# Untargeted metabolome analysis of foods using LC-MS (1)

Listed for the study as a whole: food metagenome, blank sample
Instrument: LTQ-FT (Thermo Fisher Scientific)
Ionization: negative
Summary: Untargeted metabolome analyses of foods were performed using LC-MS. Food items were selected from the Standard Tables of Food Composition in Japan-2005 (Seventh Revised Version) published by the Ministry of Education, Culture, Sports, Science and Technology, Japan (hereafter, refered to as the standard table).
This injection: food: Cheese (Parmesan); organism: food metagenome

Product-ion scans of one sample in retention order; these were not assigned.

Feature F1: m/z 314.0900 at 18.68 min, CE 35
strong (>30%): 278.129
medium (5-30%): 246.194 268.020

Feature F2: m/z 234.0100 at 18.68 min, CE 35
strong (>30%): 176.000
medium (5-30%): 189.904
weak (<5%): 204.002

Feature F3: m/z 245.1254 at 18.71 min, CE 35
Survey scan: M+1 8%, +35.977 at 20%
strong (>30%): 203.070
medium (5-30%): 185.127 227.093 228.163

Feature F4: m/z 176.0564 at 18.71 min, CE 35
strong (>30%): 146.045
medium (5-30%): 88.879
weak (<5%): 157.966

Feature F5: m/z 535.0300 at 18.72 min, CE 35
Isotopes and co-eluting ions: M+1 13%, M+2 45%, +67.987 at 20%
strong (>30%): 385.818
medium (5-30%): 223.870 239.026 488.791 497.149 498.235
weak (<5%): 499.151

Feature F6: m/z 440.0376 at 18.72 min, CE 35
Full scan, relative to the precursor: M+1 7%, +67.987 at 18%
strong (>30%): 290.988
medium (5-30%): 336.988 395.935

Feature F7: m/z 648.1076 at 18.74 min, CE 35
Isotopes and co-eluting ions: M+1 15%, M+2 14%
strong (>30%): 498.854
medium (5-30%): 337.080 352.042 454.920

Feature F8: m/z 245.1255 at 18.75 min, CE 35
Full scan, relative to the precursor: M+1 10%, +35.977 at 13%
strong (>30%): 203.147 227.098
medium (5-30%): 128.019 185.031 201.186 226.111 228.204
weak (<5%): 116.058

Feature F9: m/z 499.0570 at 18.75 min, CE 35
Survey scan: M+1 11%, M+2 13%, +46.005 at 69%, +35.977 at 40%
strong (>30%): 337.042 351.926 454.687
medium (5-30%): 217.038 245.217 304.025 324.302 409.278 463.312
weak (<5%): 325.092

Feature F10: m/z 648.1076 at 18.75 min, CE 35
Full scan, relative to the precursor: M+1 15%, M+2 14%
strong (>30%): 455.838 498.905 500.040 613.361 630.370
medium (5-30%): 338.256 402.292 454.905 558.489 631.427

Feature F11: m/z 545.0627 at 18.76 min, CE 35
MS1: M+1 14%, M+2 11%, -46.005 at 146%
strong (>30%): 277.151 299.016 498.789 526.653
medium (5-30%): 368.296 371.406 454.262 455.168 508.091 509.359

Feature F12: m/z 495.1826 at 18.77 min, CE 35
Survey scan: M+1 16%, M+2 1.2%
strong (>30%): 219.944 344.914 394.242 404.926
medium (5-30%): 184.044 201.961 285.009
weak (<5%): 376.182

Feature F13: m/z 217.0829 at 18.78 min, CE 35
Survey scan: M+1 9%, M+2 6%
strong (>30%): 199.022
medium (5-30%): 128.058 173.023 187.096

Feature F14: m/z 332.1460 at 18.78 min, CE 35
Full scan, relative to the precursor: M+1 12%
strong (>30%): 127.974 203.052
medium (5-30%): 103.962 145.965 173.111 216.159 217.168 288.235 314.242
weak (<5%): 172.055

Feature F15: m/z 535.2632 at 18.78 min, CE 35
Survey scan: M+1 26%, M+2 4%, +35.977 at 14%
strong (>30%): 420.333
medium (5-30%): 517.251

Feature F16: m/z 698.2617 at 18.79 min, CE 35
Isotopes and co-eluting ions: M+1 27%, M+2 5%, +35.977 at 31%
strong (>30%): 597.267
medium (5-30%): 537.274 579.274

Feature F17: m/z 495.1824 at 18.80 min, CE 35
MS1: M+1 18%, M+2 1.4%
strong (>30%): 344.968 394.179
medium (5-30%): 202.008 219.966 405.072
weak (<5%): 184.016

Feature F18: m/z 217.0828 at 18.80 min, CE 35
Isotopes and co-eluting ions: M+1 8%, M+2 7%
strong (>30%): 199.010
medium (5-30%): 127.964 173.046
weak (<5%): 187.121

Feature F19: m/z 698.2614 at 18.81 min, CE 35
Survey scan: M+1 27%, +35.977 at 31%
strong (>30%): 597.279
medium (5-30%): 537.339 579.249

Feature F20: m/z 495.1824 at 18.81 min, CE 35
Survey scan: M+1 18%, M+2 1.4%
strong (>30%): 394.212
medium (5-30%): 219.958 344.983 345.894 395.222 405.086

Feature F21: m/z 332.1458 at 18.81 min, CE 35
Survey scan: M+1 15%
strong (>30%): 127.931 203.084
medium (5-30%): 103.928 145.923 173.079 216.087 217.139 288.219 314.154
weak (<5%): 172.095

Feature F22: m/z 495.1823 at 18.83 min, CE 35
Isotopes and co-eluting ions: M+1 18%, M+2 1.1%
strong (>30%): 344.920 394.194
medium (5-30%): 219.964 376.289 405.092
weak (<5%): 201.911

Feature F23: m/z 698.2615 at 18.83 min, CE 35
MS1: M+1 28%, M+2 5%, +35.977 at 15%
strong (>30%): 597.279
medium (5-30%): 537.357 579.264

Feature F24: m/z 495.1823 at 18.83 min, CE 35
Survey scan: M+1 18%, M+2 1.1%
strong (>30%): 394.165
medium (5-30%): 219.861 344.949 346.036 395.133 404.907
weak (<5%): 201.965 406.030

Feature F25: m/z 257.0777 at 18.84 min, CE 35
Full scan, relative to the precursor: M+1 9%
strong (>30%): 128.000 239.092
medium (5-30%): 213.109 240.267

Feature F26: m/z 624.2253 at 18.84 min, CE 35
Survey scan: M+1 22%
strong (>30%): 443.394 495.208
medium (5-30%): 393.968 421.266 442.233

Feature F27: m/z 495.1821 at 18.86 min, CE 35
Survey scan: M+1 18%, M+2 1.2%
strong (>30%): 345.018 394.224 395.167
medium (5-30%): 201.874 219.872 220.921 346.032 405.156 406.081
weak (<5%): 315.319

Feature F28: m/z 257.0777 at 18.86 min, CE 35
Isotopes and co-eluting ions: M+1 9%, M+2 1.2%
strong (>30%): 127.919
medium (5-30%): 239.072

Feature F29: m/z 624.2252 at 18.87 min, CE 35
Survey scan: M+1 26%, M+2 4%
strong (>30%): 443.357 495.222
medium (5-30%): 217.061 421.199 442.309 494.588
weak (<5%): 393.961 534.158

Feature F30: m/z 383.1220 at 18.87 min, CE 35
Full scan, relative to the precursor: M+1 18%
strong (>30%): 180.026 202.038
